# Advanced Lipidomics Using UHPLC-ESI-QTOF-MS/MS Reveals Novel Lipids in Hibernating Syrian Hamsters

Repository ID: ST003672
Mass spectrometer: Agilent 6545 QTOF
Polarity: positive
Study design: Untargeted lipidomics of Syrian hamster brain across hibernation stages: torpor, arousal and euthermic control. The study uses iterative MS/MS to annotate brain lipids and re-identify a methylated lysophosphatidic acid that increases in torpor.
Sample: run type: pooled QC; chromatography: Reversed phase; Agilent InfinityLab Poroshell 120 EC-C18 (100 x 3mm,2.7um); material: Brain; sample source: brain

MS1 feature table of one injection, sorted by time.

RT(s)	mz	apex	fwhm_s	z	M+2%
418	742.537	1.4e3	7	1	-
418	599.503	8.1e2	7	-	-
419	933.545	3.6e3	7	1	20
419	784.569	1.7e3	9	-	-
419	928.591	1.5e3	8	1	-
420	651.535	7.4e3	8	1	17
420	911.564	3.6e3	7	1	21
420	138.128	2.1e3	173	-	-
420	955.527	1.6e3	8	1	-
420	787.529	1.3e3	26	-	-
420	963.515	8.1e2	8	-	-
421	768.553	2.7e3	14	1	-
421	850.606	1.7e3	8	1	-
422	526.293	8.4e2	8	-	-
424	764.522	5.4e3	9	1	-
425	730.619	5.9e3	7	1	12
425	752.601	2.1e3	8	1	20
425	854.540	1.3e3	7	1	-
425	745.498	1.2e3	8	-	-
426	551.503	4.6e3	8	1	11
426	748.590	9.3e2	8	-	-
426	798.526	7.7e2	15	-	-
427	730.537	3.8e3	19	-	-
427	776.524	9.8e2	8	-	-
427	863.564	8.9e2	8	-	-
428	644.493	2.8e3	9	1	-
428	510.488	2.7e3	11	1	-
428	532.469	2.1e3	7	1	-
428	492.477	1.8e3	10	1	-
428	907.528	1.6e3	7	1	-
428	230.957	8.5e2	56	-	-
429	603.534	7.5e3	7	1	11
429	885.545	2.6e3	9	1	-
429	586.442	1.0e3	7	1	-
430	762.506	9.7e2	5	-	-
430	864.563	8.6e2	10	-	-
431	445.370	2.0e3	8	1	-
431	573.463	9.8e2	105	-	-
432	759.564	4.6e3	7	1	-
432	777.555	1.5e3	4	-	-
432	747.540	7.6e2	4	-	-
433	814.606	8.8e3	7	1	16
433	1013.530	3.5e3	7	1	19
433	914.637	3.1e3	6	1	-
433	852.621	2.9e3	6	1	-
433	793.497	2.3e3	8	1	-
433	973.515	2.1e3	7	1	-
433	1119.474	2.1e3	6	1	-
433	458.324	1.9e3	16	-	-
433	802.606	1.9e3	6	-	-
433	667.527	1.8e3	6	1	-
433	713.567	1.7e3	17	1	-
433	953.509	1.5e3	5	1	-
433	788.590	1.2e3	7	-	-
433	1029.519	1.1e3	5	-	-
433	1039.524	1.0e3	5	-	-
433	699.552	8.0e2	16	-	-
433	1016.505	7.8e2	6	-	-
434	761.627	7.0e3	7	1	13
434	740.558	2.1e3	7	1	-
434	672.538	1.9e3	14	-	-
434	741.529	1.3e3	9	1	-
434	815.543	1.2e3	12	-	-
434	583.323	1.1e3	6	-	-
435	794.569	7.6e3	7	1	-
435	744.554	6.5e3	9	1	22
435	890.636	2.6e3	11	-	-
435	716.556	1.8e3	17	-	-
435	731.541	1.6e3	20	-	-
435	1360.787	1.4e3	5	-	-
436	749.531	3.7e3	8	1	18
436	767.562	3.1e3	5	-	-
436	813.546	2.7e3	9	-	-
436	834.589	2.6e3	6	-	-
436	776.578	2.1e3	9	-	-
436	823.552	2.0e3	7	1	25
436	718.540	1.7e3	12	1	-
436	826.604	1.5e3	9	1	-
436	1345.767	1.1e3	7	2	-
436	1357.260	9.8e2	7	2	-
436	459.323	9.0e2	13	-	-
437	429.289	8.7e3	15	1	-
437	423.336	8.2e3	15	1	-
437	803.569	8.1e3	8	1	18
437	651.534	7.3e3	11	1	-
437	457.320	6.2e3	15	-	-
437	620.468	4.9e3	6	1	-
437	845.530	4.8e3	6	1	27
437	878.601	4.3e3	7	1	-
437	437.352	4.0e3	14	1	-
437	925.519	2.8e3	7	1	26
437	787.490	2.1e3	6	-	-
437	184.073	2.1e3	10	-	-
437	842.532	2.0e3	6	1	40
437	754.537	1.5e3	8	1	-
437	1585.065	1.2e3	5	1	-
437	746.514	1.1e3	10	-	-
437	778.575	1.1e3	7	-	-
437	399.355	1.1e3	42	-	-
437	471.323	1.0e3	12	-	-
437	383.269	1.0e3	10	-	-
437	798.568	1.0e3	8	-	-
437	1323.783	9.7e2	5	2	-
437	601.474	8.2e2	95	-	-
437	479.257	7.8e2	4	-	-
438	383.330	4.6e3	10	1	-
438	874.498	4.5e3	9	1	22
438	385.346	1.9e3	10	-	-
438	740.523	1.8e3	7	-	-
438	748.527	1.2e3	7	-	-
438	1334.773	1.1e3	8	2	-
438	767.497	1.1e3	7	1	-
438	916.581	8.9e2	20	-	-
438	439.368	8.1e2	5	-	-
439	742.582	8.3e3	8	1	-
439	1672.076	6.5e3	10	1	55
439	1694.058	3.2e3	9	1	59
439	788.522	2.3e3	6	1	-
439	381.316	1.8e3	12	1	-
439	1298.274	1.6e3	9	2	-
439	1310.771	1.1e3	13	-	-
439	601.518	8.8e2	8	-	-
440	653.546	1.6e3	12	1	-
440	780.550	1.5e3	10	1	-
440	411.320	7.8e2	13	-	-
441	728.520	5.7e3	11	1	-
441	724.571	5.4e3	9	-	-
441	415.274	2.8e3	14	1	-
441	767.584	2.8e3	7	-	-
441	544.457	2.4e3	17	1	-
441	880.614	2.4e3	13	-	-
441	785.581	2.2e3	11	1	-
441	1598.061	2.2e3	9	1	54
441	1309.265	2.0e3	10	2	-
441	779.571	1.2e3	8	-	-
441	1620.043	1.0e3	10	1	62
441	686.556	9.8e2	13	-	-
441	910.477	9.3e2	17	-	-
441	1642.026	8.7e2	10	1	-
441	1272.260	8.4e2	11	2	-
441	169.966	8.0e2	12	-	-
441	1342.238	8.0e2	8	2	-
442	834.566	4.0e3	4	1	-
442	1320.257	1.5e3	12	2	-
442	717.569	1.1e3	17	-	-
442	673.540	1.0e3	13	-	-
442	1261.768	9.5e2	7	-	-
442	564.429	8.8e2	13	-	-
442	590.598	8.6e2	29	-	-
443	984.492	3.4e3	19	1	-
443	770.569	2.1e3	9	-	-
443	820.580	2.0e3	16	1	-
443	1090.436	1.2e3	18	1	-
443	694.561	1.1e3	5	-	-
443	896.479	1.1e3	23	1	-
443	1331.247	1.0e3	12	2	-
443	1283.256	9.1e2	4	2	-
443	659.520	8.2e2	15	-	-
443	965.485	7.5e2	14	-	-
444	682.557	4.5e3	8	1	17
444	624.503	2.6e3	7	1	-
444	735.585	2.2e3	7	1	-
444	818.599	1.4e3	6	1	-
444	752.523	1.2e3	9	-	-
445	940.653	3.5e3	8	1	28
445	828.475	2.1e3	18	1	-
445	1642.103	1.8e3	8	1	68
445	753.553	1.8e3	6	-	-
445	341.303	9.1e2	30	-	-
445	665.446	8.2e2	6	-	-
447	558.485	6.6e3	6	1	-
447	865.523	2.6e3	10	1	-
447	747.599	1.2e3	10	-	-
447	974.509	1.1e3	9	1	-
447	1000.477	1.0e3	15	1	-
447	1294.274	9.8e2	6	2	-
447	880.649	9.4e2	7	-	-
447	1284.787	8.6e2	5	-	-
447	1016.496	8.2e2	10	-	-
447	855.031	8.2e2	6	-	-
447	923.647	8.1e2	8	-	-
447	986.496	8.1e2	17	-	-
447	1664.083	7.7e2	5	1	-
448	603.534	7.0e3	13	1	14
448	913.528	2.9e3	10	1	-
448	936.548	2.6e3	8	1	-
448	540.304	1.5e3	13	-	-
448	1305.267	9.4e2	6	2	-
448	935.552	9.1e2	15	-	-
448	1283.282	8.4e2	5	1	-
448	600.323	8.1e2	9	-	-
449	797.530	2.1e3	14	1	-
449	886.514	1.7e3	9	1	36
449	868.543	1.3e3	8	1	-
449	775.547	9.9e2	13	-	-
449	819.512	7.7e2	11	-	-
450	772.523	2.9e3	13	1	-
450	668.572	9.5e2	7	-	-
450	920.614	9.1e2	9	1	-
450	254.139	8.2e2	13	-	-
450	666.603	7.6e2	26	-	-
451	585.481	1.2e3	31	-	-
451	884.539	1.0e3	11	-	-
451	797.576	9.4e2	21	-	-
451	944.481	7.7e2	19	-	-
452	1538.114	3.9e3	7	1	45
452	850.606	3.6e3	8	1	-
452	746.512	1.7e3	9	1	-
452	506.391	8.2e2	20	-	-
453	627.534	7.8e3	8	1	13
453	857.600	5.7e3	9	-	-
453	1235.843	4.3e3	7	1	36
453	816.573	2.6e3	8	1	-
453	799.547	2.5e3	8	1	-
453	787.642	2.0e3	8	-	-
453	822.533	1.8e3	5	1	-
453	1194.815	1.8e3	8	1	38
453	863.558	1.6e3	10	-	-
453	793.561	1.4e3	10	-	-
454	1464.099	5.1e3	8	1	48
454	104.107	1.7e3	14	-	-
454	843.512	1.0e3	8	-	-
455	770.509	7.4e3	14	1	-
455	719.593	3.9e3	9	1	-
455	854.489	3.0e3	15	1	-
455	846.597	2.6e3	16	1	25
455	542.514	1.7e3	10	1	-
455	942.482	1.3e3	19	1	-
455	936.493	1.2e3	11	1	-
455	683.523	9.8e2	10	-	-
455	794.519	8.9e2	18	-	-
455	643.529	8.9e2	6	-	-
455	900.494	8.8e2	7	1	-
456	832.508	7.0e3	15	1	-
456	839.513	2.8e3	12	-	-
456	421.362	7.7e2	25	-	-
457	779.570	7.0e3	8	1	16
458	845.620	1.6e3	9	-	-
458	848.480	1.3e3	11	1	-
458	939.543	1.0e3	9	-	-
459	1496.067	5.9e3	8	1	41
459	898.607	4.3e3	7	1	19
459	870.540	3.1e3	9	1	-
459	884.519	1.7e3	8	-	-
459	1540.031	1.4e3	8	1	53
459	1248.742	7.7e2	6	2	-
460	1550.018	4.0e3	6	1	-
460	1572.000	2.7e3	6	1	-
460	1596.096	2.6e3	6	1	53
460	1518.048	2.2e3	7	1	52
460	1600.056	2.1e3	9	1	55
460	850.477	1.6e3	11	1	-
460	1622.037	1.5e3	9	1	-
460	1644.020	1.3e3	9	1	76
460	1604.063	1.2e3	5	1	-
460	1618.082	1.2e3	13	1	58
460	737.586	1.1e3	7	-	-
460	893.464	9.3e2	9	1	-
460	936.567	9.3e2	10	-	-
460	916.484	9.2e2	9	-	-
460	824.460	8.7e2	8	-	-
460	962.564	8.0e2	9	-	-
461	802.478	6.0e3	7	1	-
461	868.617	5.5e3	7	1	22
461	890.491	4.2e3	9	1	15
461	1593.982	2.0e3	6	1	-
461	1201.738	1.4e3	5	1	-
461	996.433	1.2e3	10	1	-
461	1237.247	8.8e2	5	2	-
461	876.623	8.6e2	9	-	-
461	1618.005	7.9e2	5	1	-
461	852.617	7.9e2	15	-	-
462	906.479	1.3e3	8	1	-
462	1666.003	8.7e2	8	1	-
462	872.543	8.4e2	17	-	-
463	1576.053	1.1e3	10	1	-
463	623.503	8.9e2	6	-	-
463	626.582	8.6e2	7	-	-
464	794.616	2.2e3	20	-	-
464	750.575	2.2e3	11	-	-
464	807.022	1.0e3	6	-	-
465	858.600	8.7e3	10	1	18
465	1546.083	5.2e3	8	1	56
465	916.653	3.0e3	9	1	-
465	856.506	2.8e3	20	1	-
465	754.618	2.8e3	6	1	-
465	772.629	2.7e3	9	1	-
465	1568.065	1.7e3	8	1	57
465	1590.047	1.7e3	7	1	45
465	708.577	1.5e3	9	1	-
465	1614.144	1.1e3	8	1	62
465	815.551	9.3e2	9	-	-
465	896.550	8.5e2	9	-	-
465	880.581	8.3e2	7	-	-
466	726.587	7.5e3	10	1	-
466	870.596	1.1e3	15	-	-
466	864.513	1.1e3	8	-	-
466	1530.124	1.0e3	5	1	48
466	968.556	8.1e2	9	-	-
466	984.549	7.7e2	7	-	-
467	1514.114	8.5e3	7	1	45
467	889.528	4.4e3	10	1	19
467	912.549	4.3e3	10	1	-
467	1586.111	2.7e3	6	1	54
467	1540.129	2.4e3	7	1	54
467	712.489	2.2e3	9	1	-
467	1536.096	1.3e3	5	1	54
467	899.647	1.2e3	7	-	-
467	911.552	1.1e3	15	-	-
467	856.654	9.7e2	7	1	-
467	951.515	9.5e2	10	-	-
467	551.503	9.0e2	6	-	-
467	795.616	8.6e2	7	-	-
468	886.554	7.5e3	10	1	-
468	779.545	3.1e3	7	2	-
468	540.303	2.8e3	9	1	-
468	600.325	1.4e3	10	-	-
468	680.521	1.2e3	8	-	-
468	879.494	7.9e2	16	-	-
468	781.050	7.6e2	6	-	-
469	844.543	1.6e3	10	-	-
469	992.497	1.2e3	11	1	-
469	793.053	9.3e2	9	-	-
469	562.519	8.0e2	13	-	-
470	748.528	6.6e3	9	1	17
470	798.644	5.2e3	8	1	15
470	721.550	4.3e3	11	1	16
470	780.634	3.8e3	8	1	-
470	1572.097	3.0e3	8	1	50
470	620.572	2.8e3	19	1	-
470	820.627	2.7e3	10	1	-
470	1594.085	1.4e3	8	1	-
470	950.509	1.4e3	12	-	-
470	922.565	1.3e3	9	1	-
470	1523.086	1.2e3	12	1	-
470	819.526	1.0e3	9	2	-
470	1616.066	9.7e2	6	1	-
471	797.580	2.3e3	10	-	-
471	547.399	1.2e3	25	-	-
472	828.492	1.5e3	10	-	-
472	1022.449	1.4e3	9	1	-
472	1580.067	1.3e3	8	1	43
472	942.492	9.6e2	15	1	-
472	919.481	7.7e2	5	-	-
473	826.606	3.3e3	9	1	21
473	916.505	2.1e3	10	1	-
473	605.454	1.6e3	35	-	-
473	717.577	1.4e3	9	1	-
473	806.493	1.4e3	12	-	-
473	878.493	1.3e3	26	-	-
473	876.492	1.1e3	14	1	-
473	614.582	7.6e2	6	-	-
474	629.550	1.1e3	10	-	-
475	522.597	5.6e3	19	1	-
476	178.124	1.1e3	62	-	-
476	654.602	9.5e2	24	1	-
477	582.556	2.6e3	8	1	-
477	794.574	1.1e3	24	-	-
477	606.458	8.1e2	29	-	-
479	912.569	2.0e3	10	1	-
479	749.613	2.0e3	7	1	-
479	938.563	1.4e3	10	1	-
479	926.509	8.4e2	9	-	-
480	846.540	4.0e3	10	1	28
480	865.528	2.9e3	9	1	23
480	888.547	2.7e3	9	1	-
480	1548.099	2.4e3	7	1	48
480	1566.144	2.0e3	7	1	47
480	689.513	1.5e3	12	-	-
480	733.476	1.4e3	9	1	-
480	806.061	1.4e3	7	-	-
480	1520.064	1.3e3	6	1	78
480	1571.082	1.2e3	5	-	-
480	1530.052	1.1e3	8	1	-
480	973.436	8.4e2	8	-	-
480	435.378	7.7e2	75	-	-
480	827.478	7.5e2	13	-	-
481	796.525	7.0e3	8	1	-
481	577.519	6.7e3	9	1	11
481	858.600	6.3e3	10	1	-
481	738.504	4.5e3	10	1	-
481	1480.035	4.4e3	6	1	42
481	862.554	4.3e3	11	1	15
481	1498.083	3.8e3	6	1	45
481	711.493	3.3e3	10	-	-
481	1516.129	2.2e3	7	1	43
481	916.653	2.1e3	10	-	-
481	778.477	1.9e3	9	1	-
481	1502.018	1.8e3	7	1	47
481	915.543	1.6e3	10	-	-
481	1542.047	1.3e3	6	1	51
481	1545.982	1.2e3	6	1	-
481	1524.000	1.2e3	7	1	-
481	882.486	1.1e3	4	-	-
481	869.465	9.8e2	12	-	-
481	880.581	9.2e2	6	-	-
482	760.487	2.0e3	12	1	-
482	734.613	1.7e3	10	1	-
482	599.502	1.1e3	8	-	-
482	766.577	7.9e2	13	-	-
